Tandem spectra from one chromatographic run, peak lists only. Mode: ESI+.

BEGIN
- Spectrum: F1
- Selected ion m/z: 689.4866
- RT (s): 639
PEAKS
[175.136,530]
[313.204,415]
[366.234,512]
[380.247,553]
[389.257,649]
[395.257,796]
[402.265,417]
[409.272,999]
[419.265,622]
[424.275,983]
[433.280,568]
[438.298,735]
[453.299,992]
[453.803,469]
[482.320,654]
[489.327,478]
[496.839,420]
[511.342,453]
[511.839,564]
[525.356,456]
[525.858,426]
[540.868,424]
[648.118,683]
[666.784,487]
[667.456,456]
[667.802,555]
[687.464,519]
[687.976,667]
END

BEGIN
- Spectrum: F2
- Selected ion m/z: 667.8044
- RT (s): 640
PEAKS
[117.093,29]
[158.967,18]
[175.135,30]
[186.124,20]
[380.251,44]
[389.262,41]
[409.272,29]
[409.777,21]
[438.296,28]
[447.302,31]
[467.317,28]
[496.842,19]
[497.351,21]
[505.341,27]
[524.344,22]
[554.388,19]
[563.386,31]
[574.394,26]
[620.421,21]
[621.433,28]
[648.116,119]
[648.450,65]
[648.793,28]
[649.121,27]
[649.445,18]
[649.803,18]
[662.678,18]
[667.802,999]
END

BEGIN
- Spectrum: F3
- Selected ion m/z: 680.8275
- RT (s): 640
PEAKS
[117.093,464]
[351.235,816]
[373.245,475]
[375.241,720]
[380.254,507]
[389.259,471]
[402.265,575]
[409.277,430]
[431.291,746]
[431.786,584]
[433.284,573]
[438.302,490]
[447.304,880]
[460.308,605]
[467.319,765]
[489.329,519]
[491.329,466]
[496.337,592]
[505.349,541]
[518.356,435]
[563.390,999]
[665.463,646]
[677.813,484]
END

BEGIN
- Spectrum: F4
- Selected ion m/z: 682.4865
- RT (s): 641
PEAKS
[117.094,8]
[317.207,8]
[373.249,11]
[375.251,9]
[380.259,13]
[389.264,9]
[402.269,9]
[409.282,9]
[409.778,7]
[433.293,8]
[438.302,10]
[438.803,6]
[447.306,8]
[460.313,12]
[467.326,8]
[489.336,9]
[491.337,11]
[505.352,7]
[547.378,8]
[549.387,6]
[607.419,12]
[621.440,7]
[665.468,8]
[679.486,9]
[682.487,999]
END

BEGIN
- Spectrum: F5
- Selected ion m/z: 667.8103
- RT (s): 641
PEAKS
[117.094,22]
[175.136,12]
[186.133,14]
[215.155,14]
[233.186,10]
[331.220,13]
[351.232,14]
[380.257,22]
[389.266,22]
[409.282,15]
[437.291,11]
[438.305,15]
[447.305,22]
[467.324,26]
[467.829,13]
[495.333,11]
[496.344,16]
[505.351,18]
[525.372,11]
[554.392,10]
[648.127,15]
[648.462,18]
[665.971,11]
[667.811,999]
END

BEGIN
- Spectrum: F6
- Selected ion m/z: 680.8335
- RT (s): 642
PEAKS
[117.093,617]
[175.138,598]
[373.253,750]
[375.248,672]
[380.259,505]
[389.265,640]
[402.271,890]
[409.282,606]
[409.781,502]
[431.296,672]
[433.292,751]
[438.302,556]
[447.310,999]
[460.312,803]
[467.325,680]
[467.821,592]
[489.338,580]
[505.352,513]
[518.361,514]
[525.862,545]
[547.385,580]
[563.397,672]
[576.399,530]
[607.417,604]
[665.468,724]
[678.464,617]
[678.720,504]
END

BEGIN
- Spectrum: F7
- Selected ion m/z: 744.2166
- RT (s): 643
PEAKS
[117.096,534]
[333.200,443]
[352.232,494]
[389.267,510]
[391.248,474]
[409.283,689]
[410.272,660]
[410.777,582]
[438.304,911]
[438.812,563]
[439.295,684]
[447.311,575]
[467.325,591]
[468.322,441]
[497.840,560]
[504.839,431]
[533.367,498]
[555.385,439]
[555.884,760]
[679.482,558]
[696.838,594]
[697.169,944]
[697.501,608]
[737.527,477]
[740.522,832]
[740.856,816]
[741.195,999]
[744.209,648]
END

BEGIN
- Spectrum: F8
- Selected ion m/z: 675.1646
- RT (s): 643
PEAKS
[117.095,778]
[313.210,790]
[331.228,509]
[335.224,611]
[344.228,728]
[351.239,654]
[371.254,711]
[373.252,624]
[375.249,584]
[380.259,542]
[389.270,740]
[402.274,790]
[402.776,822]
[409.284,586]
[409.786,852]
[431.302,519]
[431.796,751]
[433.296,979]
[438.306,954]
[447.313,654]
[460.321,860]
[467.330,691]
[489.338,999]
[518.362,537]
[525.877,539]
[546.380,509]
[554.395,509]
[671.472,589]
END

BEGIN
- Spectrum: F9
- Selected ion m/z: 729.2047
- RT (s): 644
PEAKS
[117.095,176]
[313.212,201]
[347.221,189]
[380.263,232]
[388.262,335]
[405.266,246]
[417.282,209]
[424.289,240]
[438.303,321]
[446.308,220]
[447.309,249]
[475.328,196]
[504.350,224]
[505.355,238]
[525.369,169]
[534.378,156]
[621.443,288]
[679.488,218]
[682.159,782]
[682.492,999]
[682.831,802]
[683.156,640]
[683.499,212]
[695.490,244]
[725.848,169]
[726.186,185]
[726.525,256]
[726.855,204]
END

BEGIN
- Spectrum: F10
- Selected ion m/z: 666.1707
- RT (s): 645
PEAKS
[117.097,525]
[255.172,279]
[313.213,611]
[331.226,370]
[342.236,430]
[371.258,479]
[380.264,474]
[380.767,430]
[389.272,795]
[409.290,977]
[409.788,356]
[438.310,699]
[438.809,756]
[447.316,871]
[448.319,290]
[467.334,803]
[467.833,357]
[496.354,999]
[496.857,459]
[505.361,783]
[525.379,390]
[525.878,315]
[563.404,625]
[621.451,614]
[622.446,389]
[663.490,427]
END

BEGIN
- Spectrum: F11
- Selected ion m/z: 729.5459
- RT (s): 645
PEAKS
[175.141,232]
[331.231,210]
[380.264,221]
[389.273,210]
[405.264,258]
[409.285,301]
[417.283,379]
[438.309,316]
[438.809,233]
[446.310,229]
[447.321,280]
[463.310,240]
[467.333,285]
[475.328,254]
[496.358,367]
[504.852,253]
[505.358,265]
[563.403,283]
[591.420,337]
[621.443,225]
[679.494,223]
[682.164,687]
[682.496,999]
[682.830,832]
[683.174,336]
[683.501,234]
[726.188,416]
[726.523,319]
END

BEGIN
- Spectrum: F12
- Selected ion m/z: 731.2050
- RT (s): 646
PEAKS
[186.135,13]
[233.191,9]
[313.214,9]
[361.247,8]
[388.266,14]
[388.766,10]
[389.275,10]
[405.270,10]
[409.290,12]
[409.797,11]
[417.290,10]
[438.313,11]
[445.304,10]
[446.308,20]
[447.316,11]
[463.317,9]
[475.329,8]
[504.358,9]
[504.862,9]
[533.883,9]
[621.449,9]
[667.497,9]
[667.828,12]
[679.494,14]
[682.504,11]
[682.840,14]
[696.501,9]
[731.206,999]
END

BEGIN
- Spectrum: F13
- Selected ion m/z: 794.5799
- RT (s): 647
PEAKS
[158.979,40]
[186.132,38]
[255.166,34]
[352.238,33]
[374.252,32]
[380.260,30]
[395.273,31]
[419.296,32]
[424.296,36]
[453.822,30]
[479.309,30]
[482.841,31]
[505.365,29]
[525.373,29]
[555.378,29]
[667.501,43]
[667.821,61]
[668.501,50]
[682.168,32]
[716.527,30]
[745.554,54]
[745.880,61]
[746.224,56]
[746.558,64]
[746.876,51]
[747.212,64]
[747.867,35]
[794.580,999]
END

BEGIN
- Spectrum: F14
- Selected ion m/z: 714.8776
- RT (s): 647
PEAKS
[115.082,119]
[117.099,142]
[361.244,159]
[366.253,162]
[380.266,169]
[389.272,112]
[395.281,132]
[409.288,111]
[409.794,148]
[424.298,231]
[447.318,191]
[453.322,113]
[453.818,114]
[477.332,181]
[482.344,174]
[482.844,124]
[511.365,211]
[651.471,125]
[667.494,951]
[667.829,999]
[668.160,466]
[668.496,220]
[679.507,172]
[680.492,111]
[709.509,141]
[711.513,183]
[711.858,228]
[712.191,170]
END

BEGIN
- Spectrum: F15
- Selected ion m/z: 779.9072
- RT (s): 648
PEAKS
[373.254,29]
[381.257,33]
[446.307,31]
[461.311,28]
[475.331,30]
[482.346,33]
[504.364,32]
[662.765,28]
[667.491,72]
[667.828,98]
[668.161,56]
[668.481,33]
[682.841,63]
[716.189,37]
[716.540,57]
[730.872,100]
[731.207,298]
[731.388,33]
[731.539,164]
[731.873,59]
[732.210,45]
[732.530,36]
[760.217,31]
[760.562,30]
[767.552,32]
[777.554,31]
[778.165,31]
[779.907,999]
END

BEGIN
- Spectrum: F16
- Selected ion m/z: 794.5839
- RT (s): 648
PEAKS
[158.973,24]
[206.157,26]
[435.277,23]
[439.297,26]
[446.312,24]
[460.328,29]
[468.327,38]
[526.377,27]
[577.926,27]
[599.918,22]
[667.822,26]
[668.180,33]
[668.508,24]
[679.513,53]
[682.163,41]
[701.533,26]
[716.206,22]
[716.522,44]
[716.877,31]
[730.864,25]
[731.193,23]
[731.228,32]
[745.549,52]
[745.881,67]
[746.216,67]
[746.883,28]
[746.927,27]
[794.583,999]
END

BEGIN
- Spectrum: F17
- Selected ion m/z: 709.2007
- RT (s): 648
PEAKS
[233.189,221]
[322.230,156]
[351.248,188]
[361.242,283]
[373.259,170]
[380.268,185]
[389.282,220]
[395.271,142]
[419.288,246]
[424.298,196]
[424.794,211]
[438.306,528]
[438.818,215]
[447.325,166]
[453.320,318]
[460.331,160]
[460.823,164]
[477.332,146]
[482.343,255]
[496.359,157]
[505.366,167]
[511.363,248]
[540.385,161]
[569.404,204]
[593.427,165]
[667.494,905]
[667.829,999]
[668.159,250]
END

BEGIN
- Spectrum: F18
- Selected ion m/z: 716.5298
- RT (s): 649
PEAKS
[99.087,7]
[115.083,8]
[117.098,10]
[361.241,9]
[380.267,9]
[389.271,10]
[395.273,11]
[409.298,10]
[409.794,8]
[419.288,8]
[424.301,11]
[447.320,8]
[453.323,14]
[453.824,10]
[467.336,14]
[482.350,8]
[482.850,8]
[511.365,8]
[540.384,10]
[593.425,7]
[651.464,8]
[667.496,18]
[667.827,25]
[668.165,26]
[668.496,22]
[679.494,11]
[709.512,9]
[716.530,999]
END

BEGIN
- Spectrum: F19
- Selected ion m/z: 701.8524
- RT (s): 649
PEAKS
[108.090,30]
[117.099,56]
[157.133,17]
[175.147,22]
[344.238,16]
[371.273,22]
[373.262,16]
[408.289,16]
[433.294,19]
[438.313,19]
[447.322,17]
[489.344,17]
[491.345,16]
[496.359,19]
[505.364,20]
[563.405,23]
[564.423,22]
[621.461,19]
[665.485,20]
[670.988,16]
[671.234,39]
[679.495,28]
[682.169,22]
[682.495,18]
[682.830,35]
[699.273,20]
[699.559,16]
[701.853,999]
END

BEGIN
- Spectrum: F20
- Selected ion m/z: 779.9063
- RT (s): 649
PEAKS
[90.986,18]
[177.124,18]
[330.727,23]
[342.228,23]
[389.269,22]
[417.295,21]
[433.295,30]
[447.320,20]
[461.339,17]
[468.834,24]
[497.356,22]
[505.360,23]
[554.412,18]
[606.917,18]
[667.492,19]
[667.819,52]
[668.171,31]
[716.190,21]
[716.530,28]
[725.875,21]
[726.195,20]
[730.880,44]
[731.207,78]
[731.533,66]
[731.875,22]
[733.220,19]
[737.546,19]
[779.907,999]
END

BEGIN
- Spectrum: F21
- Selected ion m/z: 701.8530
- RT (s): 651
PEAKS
[117.096,13]
[175.144,12]
[186.135,17]
[233.190,14]
[255.175,11]
[291.236,14]
[375.252,14]
[376.266,17]
[389.273,13]
[402.280,12]
[409.288,13]
[431.303,15]
[431.805,21]
[447.322,16]
[460.326,18]
[467.331,20]
[489.348,19]
[496.357,16]
[496.854,11]
[505.364,11]
[518.373,14]
[563.405,15]
[576.425,12]
[621.463,14]
[671.223,11]
[682.164,11]
[682.501,18]
[701.852,999]
END

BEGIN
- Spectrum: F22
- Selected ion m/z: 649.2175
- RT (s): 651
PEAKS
[103.901,79]
[108.094,100]
[322.210,79]
[408.274,84]
[409.286,133]
[410.280,85]
[417.296,82]
[418.282,121]
[435.271,85]
[461.299,84]
[468.335,114]
[476.328,79]
[483.342,96]
[505.347,85]
[518.382,81]
[519.358,108]
[525.380,89]
[541.378,96]
[563.497,84]
[628.986,79]
[634.960,79]
[635.463,96]
[647.462,106]
[649.216,999]
END

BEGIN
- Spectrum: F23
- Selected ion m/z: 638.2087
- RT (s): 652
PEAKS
[97.072,148]
[134.097,108]
[163.004,138]
[165.114,104]
[213.094,111]
[330.709,94]
[352.737,94]
[360.237,105]
[379.269,102]
[395.787,118]
[406.934,101]
[421.969,122]
[432.283,94]
[454.805,98]
[463.327,110]
[468.856,104]
[497.355,135]
[504.846,107]
[511.361,100]
[526.370,98]
[562.405,102]
[584.361,115]
[623.578,121]
[628.490,112]
[633.402,94]
[634.951,141]
[636.096,122]
[638.213,999]
END

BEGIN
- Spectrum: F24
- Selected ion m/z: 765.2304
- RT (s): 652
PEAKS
[89.064,13]
[117.099,16]
[335.235,15]
[359.229,15]
[361.239,14]
[431.299,15]
[447.320,23]
[449.306,14]
[453.325,15]
[468.327,16]
[475.349,16]
[505.371,15]
[526.364,18]
[526.873,14]
[540.391,13]
[555.411,14]
[563.410,14]
[607.450,13]
[667.481,13]
[701.854,15]
[702.192,23]
[716.195,53]
[716.530,114]
[716.866,68]
[717.196,76]
[717.533,21]
[737.534,15]
[765.234,999]
END

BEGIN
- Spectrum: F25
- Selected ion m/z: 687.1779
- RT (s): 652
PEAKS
[87.048,27]
[117.098,24]
[157.135,27]
[186.132,22]
[313.220,24]
[331.230,25]
[380.768,23]
[389.273,23]
[409.291,37]
[410.286,22]
[437.305,29]
[438.314,25]
[447.320,24]
[466.325,21]
[467.846,21]
[505.367,48]
[524.372,20]
[525.876,20]
[563.419,23]
[621.460,27]
[660.883,20]
[667.495,97]
[667.827,114]
[668.161,43]
[668.506,22]
[679.505,30]
[685.498,43]
[687.177,999]
END

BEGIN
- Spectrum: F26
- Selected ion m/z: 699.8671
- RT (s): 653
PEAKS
[117.095,366]
[313.215,369]
[315.219,343]
[344.239,410]
[344.737,333]
[402.286,402]
[402.783,503]
[409.294,450]
[431.304,350]
[438.313,500]
[447.318,633]
[460.331,510]
[467.336,369]
[489.352,374]
[489.854,336]
[547.396,426]
[549.404,345]
[563.406,336]
[576.430,409]
[621.459,433]
[665.484,527]
[696.502,498]
[696.740,999]
[696.845,467]
[696.998,778]
[697.185,429]
[697.252,724]
[697.508,405]
END

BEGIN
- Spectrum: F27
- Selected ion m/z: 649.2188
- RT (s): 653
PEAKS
[175.006,86]
[325.169,78]
[343.244,82]
[389.279,77]
[396.773,89]
[397.938,80]
[439.196,77]
[447.307,87]
[474.331,79]
[476.325,100]
[477.831,77]
[482.366,83]
[489.845,122]
[511.352,79]
[519.880,80]
[539.424,78]
[609.114,80]
[645.074,98]
[645.235,78]
[647.480,216]
[649.216,999]
END

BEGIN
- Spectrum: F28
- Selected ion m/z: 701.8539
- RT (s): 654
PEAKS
[186.133,8]
[351.245,11]
[373.262,8]
[373.757,7]
[375.261,7]
[389.276,8]
[431.304,13]
[433.304,11]
[438.313,16]
[438.815,8]
[447.319,10]
[460.329,12]
[467.335,7]
[489.353,16]
[491.348,12]
[496.855,8]
[607.435,7]
[608.446,8]
[621.455,11]
[665.490,11]
[679.502,10]
[700.307,7]
[701.854,999]
END

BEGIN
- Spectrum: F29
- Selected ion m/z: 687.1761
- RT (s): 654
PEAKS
[108.092,12]
[117.099,20]
[175.144,14]
[389.277,22]
[409.290,29]
[438.316,26]
[438.813,13]
[445.302,14]
[447.319,25]
[467.338,11]
[496.358,27]
[503.346,11]
[505.367,20]
[563.416,15]
[583.929,12]
[667.496,29]
[667.827,33]
[668.158,16]
[668.500,15]
[671.240,12]
[679.502,22]
[685.492,28]
[687.176,999]
END

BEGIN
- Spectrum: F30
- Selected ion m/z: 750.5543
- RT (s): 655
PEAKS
[175.141,20]
[206.146,19]
[375.254,25]
[388.266,21]
[402.289,17]
[417.287,17]
[431.291,18]
[438.815,25]
[446.307,23]
[467.331,23]
[475.330,22]
[504.356,21]
[505.368,20]
[562.391,17]
[591.420,17]
[666.471,16]
[686.843,17]
[687.173,17]
[701.521,130]
[701.854,120]
[701.946,20]
[702.186,89]
[702.517,30]
[702.850,19]
[707.515,19]
[736.548,17]
[748.460,25]
[750.555,999]
END

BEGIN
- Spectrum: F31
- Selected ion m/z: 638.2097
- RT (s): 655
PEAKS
[90.983,109]
[158.971,229]
[179.114,91]
[265.145,98]
[284.977,85]
[308.210,91]
[342.250,87]
[347.908,100]
[374.441,93]
[396.855,94]
[403.269,87]
[403.301,90]
[403.792,95]
[425.292,86]
[439.310,86]
[518.368,116]
[531.736,86]
[609.756,89]
[633.452,104]
[638.212,999]
END

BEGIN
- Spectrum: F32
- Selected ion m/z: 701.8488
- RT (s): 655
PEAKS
[331.227,7]
[373.256,6]
[380.269,11]
[389.271,6]
[402.782,6]
[409.287,8]
[431.302,9]
[433.301,8]
[438.313,9]
[438.806,6]
[447.318,10]
[460.325,9]
[460.826,8]
[467.333,10]
[489.347,8]
[489.850,8]
[491.340,8]
[496.356,7]
[505.359,10]
[518.364,7]
[518.872,8]
[549.393,8]
[554.400,6]
[576.410,8]
[666.484,6]
[679.500,10]
[685.737,7]
[701.850,999]
END

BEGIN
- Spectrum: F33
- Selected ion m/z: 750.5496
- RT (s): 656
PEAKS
[117.097,17]
[233.189,15]
[271.169,15]
[347.222,15]
[351.241,14]
[358.241,15]
[380.265,20]
[388.761,20]
[389.266,20]
[405.269,27]
[438.313,17]
[446.314,23]
[447.314,25]
[460.327,14]
[467.839,16]
[475.327,20]
[496.352,14]
[505.357,14]
[533.376,17]
[562.902,13]
[621.455,20]
[686.837,20]
[701.513,79]
[701.855,79]
[702.183,84]
[702.509,58]
[737.538,15]
[750.549,999]
END

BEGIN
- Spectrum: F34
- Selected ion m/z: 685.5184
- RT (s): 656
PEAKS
[117.095,491]
[186.132,423]
[313.214,411]
[380.266,821]
[389.272,690]
[409.289,999]
[438.310,989]
[438.810,505]
[447.316,871]
[448.319,385]
[467.332,549]
[467.833,674]
[496.357,554]
[496.855,407]
[505.364,481]
[525.380,630]
[554.401,463]
[563.412,495]
[621.453,566]
[679.497,582]
[680.500,514]
[682.500,549]
[682.831,861]
END

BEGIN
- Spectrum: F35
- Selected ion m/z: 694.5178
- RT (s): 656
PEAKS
[117.096,549]
[133.092,497]
[175.143,487]
[186.135,487]
[233.188,487]
[344.232,542]
[373.251,502]
[375.259,462]
[389.272,487]
[402.281,515]
[402.783,914]
[409.287,579]
[431.299,634]
[431.806,457]
[433.302,475]
[447.320,999]
[460.825,562]
[467.335,679]
[489.343,584]
[489.852,619]
[491.345,475]
[496.354,527]
[505.359,475]
[518.367,787]
[525.378,624]
[547.393,742]
[563.398,467]
[692.492,462]
END

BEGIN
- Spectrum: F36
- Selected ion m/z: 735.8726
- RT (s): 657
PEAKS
[186.140,23]
[329.219,21]
[366.245,25]
[371.260,18]
[380.261,43]
[419.289,20]
[424.796,19]
[453.316,57]
[453.818,22]
[454.317,24]
[481.333,23]
[487.355,18]
[496.365,19]
[511.351,19]
[536.386,24]
[621.455,22]
[667.821,21]
[686.835,157]
[686.915,22]
[687.173,152]
[687.505,182]
[687.839,65]
[688.169,22]
[716.191,45]
[716.531,58]
[716.850,42]
[733.759,27]
[735.872,999]
END

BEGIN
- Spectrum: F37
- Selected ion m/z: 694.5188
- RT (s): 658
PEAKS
[115.082,429]
[331.222,562]
[344.242,534]
[373.260,662]
[373.764,423]
[375.253,584]
[380.266,440]
[389.269,849]
[409.288,799]
[431.301,648]
[438.308,774]
[447.315,999]
[448.306,420]
[467.332,559]
[467.839,645]
[489.345,726]
[489.849,604]
[496.364,746]
[505.354,749]
[518.369,865]
[524.369,662]
[525.374,679]
[545.400,429]
[547.386,554]
[625.451,398]
[679.488,465]
[692.164,826]
[692.504,924]
END

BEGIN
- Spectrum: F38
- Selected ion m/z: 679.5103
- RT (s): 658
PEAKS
[117.097,457]
[233.185,411]
[313.219,513]
[331.225,362]
[342.241,318]
[351.245,365]
[371.261,245]
[380.266,559]
[387.250,269]
[389.274,583]
[409.287,999]
[409.789,359]
[438.310,679]
[438.816,259]
[447.317,846]
[448.319,289]
[458.318,240]
[467.334,638]
[467.833,258]
[496.357,368]
[496.864,267]
[505.363,315]
[525.377,343]
[525.879,360]
[554.894,315]
[563.405,353]
[621.447,304]
[679.502,271]
END

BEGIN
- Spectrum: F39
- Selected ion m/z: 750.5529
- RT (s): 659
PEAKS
[115.081,12]
[313.215,11]
[347.228,10]
[366.252,12]
[373.260,15]
[380.267,12]
[405.267,15]
[409.288,15]
[417.287,18]
[417.795,10]
[446.308,13]
[447.318,19]
[475.832,11]
[489.338,12]
[489.853,12]
[504.360,11]
[525.880,10]
[533.373,12]
[663.469,10]
[679.501,13]
[686.837,21]
[687.508,12]
[701.516,17]
[701.850,39]
[702.185,46]
[702.518,15]
[702.848,17]
[750.555,999]
END

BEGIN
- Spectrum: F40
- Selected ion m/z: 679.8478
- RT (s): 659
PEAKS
[117.097,459]
[157.128,226]
[186.136,258]
[313.218,422]
[351.246,433]
[351.746,259]
[371.261,292]
[380.268,778]
[380.769,253]
[389.274,999]
[409.290,830]
[409.791,410]
[438.312,795]
[438.815,292]
[447.319,752]
[448.330,263]
[467.334,839]
[467.840,521]
[468.338,278]
[496.356,891]
[496.861,242]
[497.362,228]
[505.360,239]
[525.378,610]
[525.882,382]
[563.405,259]
[583.428,253]
[603.945,229]
END

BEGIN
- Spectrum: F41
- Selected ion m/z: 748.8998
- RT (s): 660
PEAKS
[233.191,197]
[347.222,180]
[388.262,181]
[409.288,269]
[438.315,341]
[447.311,190]
[463.312,198]
[467.847,210]
[496.361,181]
[504.359,198]
[524.384,179]
[532.374,221]
[533.869,170]
[562.903,173]
[579.398,236]
[649.472,170]
[678.481,185]
[686.845,217]
[695.499,191]
[701.514,751]
[701.854,999]
[702.187,458]
[702.519,251]
[702.853,246]
[707.496,177]
[745.205,187]
[745.548,220]
[745.873,241]
END

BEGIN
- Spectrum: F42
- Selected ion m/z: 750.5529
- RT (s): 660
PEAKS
[117.099,10]
[133.094,9]
[175.143,12]
[380.269,18]
[388.267,11]
[409.292,12]
[438.314,21]
[446.313,11]
[447.317,11]
[475.334,10]
[475.835,9]
[496.363,11]
[504.356,17]
[518.378,9]
[533.380,10]
[533.885,18]
[562.398,17]
[637.450,10]
[679.501,12]
[686.836,20]
[687.168,17]
[701.520,14]
[701.849,23]
[702.185,30]
[702.524,12]
[702.870,9]
[737.543,13]
[750.553,999]
END

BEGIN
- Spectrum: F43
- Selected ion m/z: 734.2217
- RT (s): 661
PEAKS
[117.097,84]
[172.119,70]
[175.143,66]
[226.964,64]
[351.250,92]
[380.766,77]
[419.289,73]
[424.298,63]
[438.817,66]
[467.829,67]
[477.339,70]
[482.338,84]
[487.352,67]
[511.369,70]
[519.361,59]
[535.376,79]
[598.925,68]
[685.993,59]
[686.837,999]
[687.174,867]
[687.509,448]
[687.844,262]
[688.175,132]
[688.512,76]
[709.512,127]
[731.202,72]
[731.537,110]
END

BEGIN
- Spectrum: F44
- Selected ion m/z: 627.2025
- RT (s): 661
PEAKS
[89.065,332]
[173.110,120]
[189.066,122]
[231.010,127]
[260.183,133]
[316.200,110]
[323.058,105]
[337.233,110]
[345.731,123]
[377.269,105]
[403.256,110]
[405.279,118]
[418.273,138]
[418.777,120]
[434.412,147]
[438.308,209]
[476.324,122]
[479.857,118]
[497.368,122]
[505.349,137]
[518.881,107]
[547.910,165]
[612.927,123]
[624.233,142]
[624.407,118]
[625.354,123]
[625.422,152]
[627.204,999]
END

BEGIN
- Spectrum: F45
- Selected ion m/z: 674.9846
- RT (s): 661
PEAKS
[99.088,131]
[108.093,204]
[115.081,204]
[117.098,152]
[155.911,125]
[157.115,190]
[158.116,135]
[175.146,139]
[224.181,119]
[233.190,149]
[324.211,138]
[331.222,180]
[373.256,131]
[409.287,132]
[432.289,152]
[438.315,155]
[447.315,198]
[467.341,216]
[477.331,117]
[487.362,133]
[505.360,150]
[524.375,129]
[533.361,148]
[628.587,129]
[638.455,138]
[650.940,143]
[651.458,152]
[674.989,999]
END

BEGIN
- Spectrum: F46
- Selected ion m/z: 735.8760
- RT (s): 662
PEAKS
[99.085,18]
[186.133,16]
[313.214,11]
[351.243,11]
[366.251,11]
[371.256,16]
[380.267,12]
[389.276,13]
[395.270,13]
[424.296,16]
[424.798,14]
[438.316,11]
[453.320,13]
[453.816,14]
[467.341,11]
[482.336,18]
[505.364,18]
[511.365,28]
[540.386,11]
[621.450,10]
[686.838,54]
[687.176,52]
[687.509,76]
[687.844,15]
[688.177,18]
[733.260,26]
[733.523,11]
[735.876,999]
END

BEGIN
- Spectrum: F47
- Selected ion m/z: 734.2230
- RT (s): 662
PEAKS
[117.099,83]
[186.133,111]
[313.218,83]
[322.220,102]
[351.246,93]
[366.248,83]
[389.275,90]
[395.778,139]
[409.289,131]
[424.299,141]
[424.800,115]
[438.312,136]
[447.317,176]
[453.317,151]
[477.333,99]
[482.338,104]
[482.832,100]
[563.405,82]
[621.453,87]
[627.458,85]
[651.470,100]
[679.498,96]
[686.840,999]
[687.025,86]
[687.176,881]
[687.510,783]
[687.844,325]
[688.178,239]
END

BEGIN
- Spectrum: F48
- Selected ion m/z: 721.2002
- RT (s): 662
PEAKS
[117.097,85]
[157.132,33]
[175.142,44]
[266.700,26]
[389.275,34]
[402.773,33]
[439.844,28]
[447.314,35]
[467.329,38]
[489.853,32]
[496.863,35]
[505.357,28]
[542.034,26]
[563.409,47]
[576.418,41]
[666.505,31]
[686.243,33]
[686.279,63]
[701.509,66]
[701.852,125]
[702.188,86]
[702.512,37]
[715.934,29]
[718.504,38]
[718.752,38]
[719.012,52]
[719.276,35]
[721.200,999]
END

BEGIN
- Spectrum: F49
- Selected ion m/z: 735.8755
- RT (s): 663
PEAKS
[313.216,10]
[361.234,9]
[380.267,10]
[395.271,11]
[409.791,13]
[419.288,8]
[424.298,9]
[438.311,15]
[438.816,10]
[447.316,9]
[453.317,10]
[453.826,9]
[467.329,8]
[482.337,11]
[489.346,8]
[511.357,13]
[563.406,10]
[621.452,10]
[686.840,30]
[687.174,51]
[687.510,44]
[687.844,19]
[688.181,12]
[733.025,10]
[733.274,12]
[733.524,11]
[733.768,13]
[735.877,999]
END

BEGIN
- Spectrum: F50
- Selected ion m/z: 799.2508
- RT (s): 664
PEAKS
[101.105,28]
[233.193,27]
[374.248,39]
[432.288,40]
[439.298,30]
[462.822,29]
[491.317,35]
[511.872,39]
[555.394,28]
[663.468,44]
[663.724,30]
[686.839,72]
[687.168,133]
[687.506,67]
[687.836,29]
[691.507,40]
[702.172,31]
[706.848,30]
[750.216,120]
[750.552,115]
[750.894,113]
[751.223,43]
[751.557,38]
[751.883,38]
[767.563,33]
[767.794,33]
[789.109,29]
[799.249,999]
END

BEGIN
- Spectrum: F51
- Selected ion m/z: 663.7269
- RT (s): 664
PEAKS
[89.068,77]
[99.088,70]
[158.972,158]
[381.245,67]
[387.261,74]
[438.319,71]
[451.308,80]
[468.669,69]
[483.311,69]
[508.692,74]
[516.876,110]
[526.868,81]
[546.179,67]
[556.876,67]
[562.382,69]
[563.408,78]
[563.887,104]
[577.412,77]
[606.543,75]
[660.496,71]
[660.879,69]
[663.725,999]
END

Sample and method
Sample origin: Mus musculus
Acquired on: maXis
Study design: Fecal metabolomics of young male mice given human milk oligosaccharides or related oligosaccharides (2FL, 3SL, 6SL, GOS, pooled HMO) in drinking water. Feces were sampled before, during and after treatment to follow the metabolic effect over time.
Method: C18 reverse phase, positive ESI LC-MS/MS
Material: feces
Treatment: 2FL in drinking water
Time: day after treatment: d10
Treatment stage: Post-treatment
Repository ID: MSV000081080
